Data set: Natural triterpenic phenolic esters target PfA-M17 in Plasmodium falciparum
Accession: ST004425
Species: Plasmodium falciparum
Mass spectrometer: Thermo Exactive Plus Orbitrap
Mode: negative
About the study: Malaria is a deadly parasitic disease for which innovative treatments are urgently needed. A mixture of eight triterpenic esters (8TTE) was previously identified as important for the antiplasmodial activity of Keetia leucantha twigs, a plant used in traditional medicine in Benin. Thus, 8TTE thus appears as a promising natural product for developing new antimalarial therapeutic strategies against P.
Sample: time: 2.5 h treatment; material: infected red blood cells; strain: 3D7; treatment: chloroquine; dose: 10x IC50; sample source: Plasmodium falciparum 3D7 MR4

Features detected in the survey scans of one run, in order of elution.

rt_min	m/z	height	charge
19.75	421.271	1.5e6	1
19.75	342.264	1.3e6	-
19.75	480.344	1.1e6	1
19.75	663.506	7.4e5	1
19.75	338.270	5.7e5	-
19.76	371.254	2.6e6	-
19.76	373.234	1.7e6	1
19.77	281.223	4.6e6	1
19.77	317.200	3.6e6	1
19.78	365.280	1.0e6	1
19.78	508.375	8.8e5	-
19.79	385.271	5.3e6	1
19.79	327.229	1.3e6	1
19.79	401.257	1.1e6	-
19.80	324.254	6.6e5	-
19.80	279.244	6.5e5	-
19.81	350.233	3.2e6	1
19.81	313.213	1.9e6	1
19.82	345.239	2.8e6	1
19.82	459.111	1.5e6	2
19.83	272.223	5.0e6	1
19.83	337.250	4.4e6	1
19.83	341.197	2.6e6	1
19.83	283.191	2.1e6	1
19.83	306.184	1.6e6	-
19.83	292.205	1.3e6	-
19.83	336.195	9.2e5	-
19.83	919.229	6.0e5	1
19.83	421.247	5.4e5	-
19.84	256.228	2.5e6	1
19.84	492.369	1.7e6	1
19.84	369.312	1.1e6	-
19.84	661.552	1.0e6	1
19.84	561.390	9.9e5	1
19.84	410.327	8.6e5	-
19.84	407.268	6.5e5	-
19.84	431.312	5.5e5	-
19.85	405.252	2.2e6	1
19.85	422.291	1.9e6	1
19.85	439.281	7.4e5	-
19.85	451.281	6.4e5	-
19.86	369.275	4.6e6	1
19.86	265.192	3.9e6	1
19.86	308.223	1.4e6	1
19.86	325.202	9.4e5	-
19.86	523.411	5.9e5	-
19.87	257.166	2.8e6	1
19.87	383.328	1.1e6	1
19.88	365.244	2.9e6	1
19.88	313.249	2.7e6	1
19.88	388.270	1.6e6	1
19.88	295.239	1.5e6	1
19.88	379.260	1.2e6	1
19.89	396.275	5.4e6	1
19.89	320.223	2.2e6	-
19.89	372.231	5.6e5	-
19.90	565.422	4.2e6	-
19.90	386.291	2.4e6	1
19.90	385.307	1.9e6	1
19.90	578.417	8.5e5	-
19.90	487.411	6.1e5	-
19.91	483.380	4.5e6	1
19.91	252.197	3.0e6	1
19.91	525.390	1.0e6	-
19.91	511.375	7.8e5	-
19.91	477.354	7.2e5	-
19.91	512.406	6.8e5	-
19.92	352.249	5.4e6	1
19.92	336.201	5.0e6	1
19.92	513.390	3.3e6	1
19.92	515.406	3.0e6	1
19.92	335.204	2.6e6	-
19.92	427.317	2.4e6	1
19.92	494.396	1.8e6	1
19.92	501.391	1.8e6	1
19.92	567.438	1.7e6	1
19.92	530.417	1.6e6	1
19.92	584.464	1.5e6	1
19.92	499.375	1.3e6	-
19.92	609.520	1.3e6	1
19.92	459.344	1.1e6	-
19.92	600.459	1.0e6	1
19.92	403.273	1.0e6	-
19.92	598.480	9.1e5	1
19.92	389.302	8.9e5	-
19.92	570.448	8.7e5	1
19.92	529.385	7.8e5	-
19.92	568.432	7.7e5	1
19.92	510.391	6.4e5	-
19.93	291.197	2.5e6	1
19.93	378.228	1.8e6	1
19.93	526.422	1.5e6	1
19.93	574.422	1.3e6	1
19.93	586.480	8.2e5	-
19.93	549.391	7.3e5	-
19.93	457.328	6.2e5	-
19.93	497.396	6.0e5	-
19.94	318.207	1.1e6	-
19.94	563.406	7.8e5	-
19.94	364.249	7.0e5	-
19.94	596.464	6.7e5	-
19.94	385.226	6.5e5	-
19.94	277.144	5.4e5	-
19.95	403.260	4.9e6	1
19.95	514.422	3.2e6	1
19.95	634.479	2.3e6	1
19.95	392.244	1.9e6	1
19.95	554.417	1.2e6	1
19.95	332.223	1.1e6	-
19.95	413.338	1.0e6	-
19.95	598.443	9.1e5	1
19.95	343.239	6.6e5	-
19.95	331.216	6.2e5	-
19.95	617.453	6.2e5	-
19.95	460.331	5.5e5	-
19.96	319.215	2.6e6	1
19.96	566.425	1.5e6	-
19.96	503.406	1.4e6	1
19.96	265.157	1.1e6	-
19.96	359.211	1.1e6	-
19.96	622.479	6.3e5	-
19.96	583.433	6.1e5	-
19.97	399.250	1.7e6	1
19.97	566.453	1.5e6	1
19.97	650.475	1.2e6	1
19.97	344.225	7.5e5	-
19.97	652.490	7.2e5	1
19.98	323.234	5.1e6	1
19.98	283.238	2.8e6	1
19.98	528.401	1.9e6	1
19.98	606.448	1.7e6	1
19.98	388.232	1.6e6	-
19.98	636.495	1.4e6	1
19.98	484.375	1.3e6	1
19.98	254.212	1.2e6	-
19.98	387.236	7.4e5	-
19.98	555.437	7.3e5	-
19.98	346.202	6.4e5	-
19.98	620.500	5.6e5	-
19.99	279.208	4.2e6	1
19.99	272.223	3.4e6	1
19.99	580.433	3.1e6	1
19.99	408.275	2.1e6	1
20.00	546.427	5.5e6	1
20.00	262.181	1.9e6	1
20.00	441.297	2.0e6	1
20.00	333.195	1.8e6	-
20.00	335.192	6.4e5	-
20.01	256.192	3.5e6	1
20.01	299.189	2.8e6	1
20.01	527.433	1.7e6	1
20.01	356.280	1.4e6	-
20.01	471.380	1.2e6	1
20.01	289.213	8.4e5	-
20.01	332.186	6.5e5	-
20.01	321.218	5.5e5	-
20.02	919.229	1.8e6	1
20.02	490.365	1.3e6	1
20.02	274.202	7.6e5	-
20.02	293.176	6.8e5	-
20.03	425.338	2.8e6	1
20.03	459.111	1.5e6	2
20.03	548.443	1.2e6	1
20.04	496.412	2.0e6	1
20.04	358.271	1.5e6	-
20.04	604.469	1.2e6	1
20.04	263.165	1.0e6	-
20.04	441.369	8.4e5	-
20.05	306.207	3.2e6	1
20.05	403.237	2.0e6	1
20.05	286.202	1.1e6	-
20.05	307.203	8.9e5	-
20.05	492.380	7.2e5	-
20.05	498.289	6.6e5	-
20.06	427.281	5.2e6	1
20.06	411.359	2.6e6	1
20.06	606.485	2.1e6	1
20.06	447.335	1.1e6	1
20.06	451.354	1.0e6	1
20.06	284.186	8.0e5	-
20.06	326.248	7.4e5	-
20.07	304.168	1.9e6	-
20.07	348.218	1.6e6	1
20.07	378.265	1.4e6	1
20.07	345.239	1.0e6	-
20.07	371.247	8.5e5	-
20.07	407.255	7.3e5	-
20.07	355.268	5.4e5	-
20.08	409.307	4.4e6	1
20.08	297.218	3.1e6	1
20.08	640.490	1.8e6	1
20.08	288.218	1.5e6	-
20.08	423.286	1.3e6	-
20.08	609.448	8.4e5	-
20.08	446.273	7.9e5	-
20.08	306.165	6.5e5	-
20.09	495.344	5.7e5	-
20.09	325.260	5.5e5	-
20.10	335.270	1.9e6	1
20.10	465.369	1.6e6	-
